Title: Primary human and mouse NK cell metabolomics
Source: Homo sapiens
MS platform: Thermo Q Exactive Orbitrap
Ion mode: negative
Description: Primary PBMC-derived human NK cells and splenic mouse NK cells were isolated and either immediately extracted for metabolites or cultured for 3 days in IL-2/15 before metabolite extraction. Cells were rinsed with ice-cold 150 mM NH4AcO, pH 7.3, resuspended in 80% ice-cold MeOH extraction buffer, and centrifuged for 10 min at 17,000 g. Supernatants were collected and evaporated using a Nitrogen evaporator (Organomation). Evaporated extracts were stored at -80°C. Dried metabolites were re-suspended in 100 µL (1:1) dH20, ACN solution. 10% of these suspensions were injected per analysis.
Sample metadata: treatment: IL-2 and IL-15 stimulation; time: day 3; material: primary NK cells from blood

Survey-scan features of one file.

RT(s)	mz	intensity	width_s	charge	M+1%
951	416.839	6.0e5	14	-	-
951	310.876	5.1e5	14	-	-
951	194.904	4.7e5	17	-	-
951	350.868	4.0e5	14	-	-
954	204.912	1.5e6	17	1	2
954	244.904	6.8e5	14	-	-
954	326.850	4.6e5	10	-	-
954	366.842	3.5e5	10	-	-
954	178.932	2.6e5	14	-	-
958	260.878	5.1e5	34	-	-
961	220.886	2.4e6	21	1	2
961	138.940	1.4e6	21	1	1
961	276.852	6.1e5	24	1	3
961	182.930	3.5e5	21	-	-
964	116.958	6.4e6	21	1	1
964	236.860	3.3e6	14	1	2
964	160.948	2.3e6	21	1	2
964	94.979	1.3e6	31	-	-
964	72.968	1.3e6	21	-	-
964	139.974	1.1e6	21	-	-
964	95.984	1.1e6	21	-	-
964	198.904	9.6e5	17	1	2
964	292.826	6.1e5	17	-	-
964	358.797	5.2e5	24	1	3
964	374.771	4.0e5	17	-	-
964	414.763	3.2e5	24	-	-
964	496.709	2.7e5	17	-	-
971	398.789	2.7e5	27	-	-
975	342.823	4.2e5	27	-	-
978	326.850	3.8e5	14	-	-
982	244.904	4.5e5	17	-	-
982	310.876	3.8e5	21	-	-
985	350.868	2.4e5	24	-	-
992	188.938	5.4e5	149	1	2
992	334.894	4.2e5	67	1	4
996	228.930	8.2e5	112	1	2
996	162.959	6.0e5	149	-	-
996	294.902	4.0e5	94	1	3
996	122.966	3.8e5	190	-	-
996	400.866	3.5e5	56	1	4
1093	194.904	1.1e6	298	-	-
1135	116.927	2.2e6	335	-	-
1135	117.927	2.4e5	319	-	-
1284	154.958	2.3e5	331	-	-
1320	94.979	9.0e5	23	-	-
1344	94.991	7.2e5	353	-	-
1380	255.231	4.0e6	13	1	17
1380	283.263	2.4e6	16	1	19
1380	235.120	1.5e6	13	1	13
1380	325.182	2.4e5	13	-	-
1380	311.167	2.3e5	13	1	18
1383	94.979	1.4e6	56	-	-
1383	157.122	8.5e5	13	1	9
1383	242.175	3.7e5	13	1	14
1383	226.180	3.1e5	13	1	13
1386	336.325	6.0e6	13	1	22
1386	205.158	6.5e5	13	1	14
1386	308.294	2.4e5	13	-	-
1390	91.020	4.0e5	53	1	7
1393	163.111	2.4e5	14	-	-
1400	94.979	1.7e6	17	-	-
1400	114.935	2.4e5	44	-	-
1403	135.943	1.1e6	108	1	3
1403	76.968	3.8e5	141	-	-
1410	94.979	1.6e6	27	-	-
1552	94.979	7.3e5	66	-	-
1618	94.979	6.0e5	13	-	-
1635	94.979	5.9e5	43	-	-
